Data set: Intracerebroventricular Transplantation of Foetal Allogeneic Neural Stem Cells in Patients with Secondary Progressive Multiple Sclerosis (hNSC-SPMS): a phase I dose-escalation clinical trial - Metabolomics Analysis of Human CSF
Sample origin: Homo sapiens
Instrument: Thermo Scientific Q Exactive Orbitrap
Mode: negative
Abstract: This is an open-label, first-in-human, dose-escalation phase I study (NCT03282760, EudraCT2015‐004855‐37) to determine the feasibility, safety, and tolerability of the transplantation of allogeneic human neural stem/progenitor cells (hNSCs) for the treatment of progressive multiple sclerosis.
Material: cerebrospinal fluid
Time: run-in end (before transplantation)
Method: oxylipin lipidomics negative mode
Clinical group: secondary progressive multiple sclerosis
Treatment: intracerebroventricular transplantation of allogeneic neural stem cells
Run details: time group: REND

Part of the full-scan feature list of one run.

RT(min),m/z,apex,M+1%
0.33,146.922,1.1e5,-
0.34,261.851,2.4e4,-
0.35,174.077,3.2e4,-
0.35,149.054,2.6e4,-
0.35,263.115,2.5e4,-
0.35,256.120,2.5e4,-
0.36,251.115,3.2e4,-
0.36,195.088,2.8e4,-
0.36,234.099,2.4e4,-
0.36,259.999,2.1e4,-
0.36,126.018,2.0e4,-
0.37,119.024,1.0e5,-
0.37,213.078,4.0e4,-
0.37,122.024,2.9e4,-
0.37,208.072,2.8e4,-
0.37,249.099,2.7e4,-
0.37,133.059,2.3e4,-
0.37,159.056,2.2e4,-
0.37,139.061,2.2e4,-
0.37,119.034,1.9e5,-
0.37,186.078,6.3e4,-
0.37,203.057,4.4e4,-
0.37,204.089,3.5e4,-
0.37,181.072,3.0e4,-
0.37,210.078,3.0e4,-
0.37,143.035,2.7e4,-
0.37,147.030,2.7e4,-
0.37,197.083,2.1e4,-
0.38,107.035,1.7e5,-
0.38,121.051,1.6e5,-
0.38,171.067,1.3e5,-
0.38,152.046,1.1e5,-
0.38,149.046,1.0e5,-
0.38,201.078,7.9e4,-
0.38,202.073,7.8e4,-
0.38,193.072,6.7e4,-
0.38,190.062,4.8e4,-
0.38,104.042,4.2e4,-
0.38,137.046,3.8e4,-
0.38,135.019,3.7e4,-
0.38,231.088,3.6e4,-
0.38,196.072,3.3e4,-
0.38,167.045,2.9e4,-
0.38,186.067,2.8e4,-
0.38,135.030,2.7e4,-
0.38,185.046,2.3e4,-
0.38,304.915,2.1e4,-
0.38,136.051,2.9e5,7
0.38,175.062,1.6e5,-
0.38,141.029,7.2e4,-
0.38,191.057,6.9e4,-
0.38,138.030,6.7e4,-
0.38,156.056,5.6e4,-
0.38,214.073,5.4e4,-
0.38,120.019,5.3e4,-
0.38,158.035,4.9e4,-
0.38,172.051,4.7e4,-
0.38,163.050,3.6e4,-
0.38,182.056,3.5e4,-
0.38,246.100,3.0e4,-
0.38,169.051,2.9e4,-
0.38,218.068,2.6e4,-
0.38,205.962,2.6e4,-
0.38,159.030,2.5e4,-
0.38,162.078,2.5e4,-
0.38,226.073,2.4e4,-
0.38,240.089,2.3e4,-
0.38,202.062,2.3e4,-
0.38,196.062,2.2e4,-
0.38,178.073,2.2e4,-
0.38,170.072,2.0e4,-
0.39,134.035,3.1e5,8
0.39,122.035,3.1e5,-
0.39,131.035,1.8e5,-
0.39,133.051,1.4e5,-
0.39,140.045,1.1e5,-
0.39,146.035,9.4e4,-
0.39,150.030,8.0e4,-
0.39,179.057,6.7e4,-
0.39,123.019,6.5e4,-
0.39,216.089,6.4e4,-
0.39,176.046,6.0e4,-
0.39,198.078,4.8e4,-
0.39,232.084,3.8e4,-
0.39,162.030,3.5e4,-
0.39,153.030,3.4e4,-
0.39,194.056,3.3e4,-
0.39,200.057,3.1e4,-
0.39,167.057,2.9e4,-
0.39,131.043,2.9e4,-
0.39,213.088,2.7e4,-
0.39,212.094,2.7e4,-
0.39,209.067,2.6e4,-
0.39,177.041,2.5e4,-
0.39,145.040,2.3e4,-
0.39,255.100,2.3e4,-
0.39,229.084,2.0e4,-
0.40,157.051,1.5e5,-
0.40,137.035,1.3e5,-
0.40,187.062,1.1e5,-
0.40,178.061,9.7e4,-
0.40,205.073,6.5e4,-
0.40,190.073,4.6e4,-
0.40,151.061,4.4e4,-
0.40,183.067,4.3e4,-
0.40,217.073,4.3e4,-
0.40,200.093,3.3e4,-
0.40,108.055,3.2e4,-
0.40,244.084,3.0e4,-
0.40,220.084,2.8e4,-
0.40,164.065,2.7e4,-
0.40,221.068,2.6e4,-
0.40,132.019,2.4e4,-
0.40,170.056,2.4e4,-
0.40,123.066,2.1e4,-
0.40,166.061,1.1e5,-
0.40,111.019,1.0e5,-
0.40,172.062,5.2e4,-
0.40,129.029,3.3e4,-
0.40,184.062,3.2e4,-
0.40,180.041,2.6e4,-
0.40,241.084,2.4e4,-
0.40,158.046,2.3e4,-
0.41,145.051,1.8e5,-
0.41,189.077,1.2e5,-
0.41,173.046,7.2e4,-
0.41,149.035,5.5e4,-
0.41,228.089,5.2e4,-
0.41,116.034,3.7e4,-
0.42,163.062,2.4e5,-
0.42,160.051,1.4e5,-
0.42,164.046,1.1e5,-
0.42,199.062,4.5e4,-
0.42,188.057,4.1e4,-
0.42,181.061,3.3e4,-
0.42,223.083,2.6e4,-
0.42,160.062,2.6e4,-
0.42,248.115,2.3e4,-
0.42,235.083,2.2e4,-
0.42,155.036,2.1e4,-
0.42,126.030,6.6e4,-
0.42,168.040,3.3e4,-
0.44,165.077,4.4e4,-
0.44,258.100,2.5e4,-
0.44,263.115,2.6e4,-
0.44,227.093,2.5e4,-
0.44,104.927,2.2e4,-
0.44,184.072,2.2e4,-
0.45,274.131,3.1e4,-
0.46,260.115,2.8e4,-
0.46,237.099,2.8e4,-
0.46,242.104,3.2e4,-
0.46,135.066,3.0e4,-
0.46,207.113,2.5e4,-
0.46,272.116,2.2e4,-
0.46,261.851,2.2e4,-
0.46,315.059,2.1e4,-
0.46,250.120,2.1e4,-
0.47,315.042,2.2e4,-
0.47,223.109,2.1e4,-
0.47,152.071,2.9e4,-
0.47,132.066,2.5e4,-
0.47,169.086,2.1e4,-
0.48,176.092,3.9e4,-
0.48,219.125,3.0e4,-
0.48,244.120,2.9e4,-
0.48,249.136,2.5e4,-
0.48,139.016,2.4e4,-
0.48,256.120,2.4e4,-
0.49,218.104,2.8e4,-
0.49,103.014,2.1e4,-
0.49,223.120,2.8e4,-
0.49,184.097,2.8e4,-
0.49,170.081,2.3e4,-
0.49,139.087,2.3e4,-
0.49,211.108,2.2e4,-
0.50,231.125,2.9e4,-
0.51,146.081,3.1e4,-
0.51,232.120,2.8e4,-
0.51,128.071,2.4e4,-
0.51,166.086,2.3e4,-
0.51,248.140,2.3e4,-
0.51,258.979,2.2e4,-
0.51,255.135,2.6e4,-
0.52,146.922,7.6e4,-
0.52,202.108,2.5e4,-
0.53,140.082,3.1e4,-
0.53,597.011,3.0e4,-
0.53,178.948,2.4e4,-
0.53,203.004,2.1e5,-
0.53,598.008,4.4e4,-
0.53,530.092,4.3e4,-
0.53,236.140,3.7e4,-
0.53,289.923,3.2e4,-
0.54,290.934,1.2e5,-
0.54,302.930,1.1e5,-
0.54,606.038,7.1e4,49
0.54,154.983,6.3e4,-
0.54,308.886,5.9e4,-
0.54,376.910,4.5e4,-
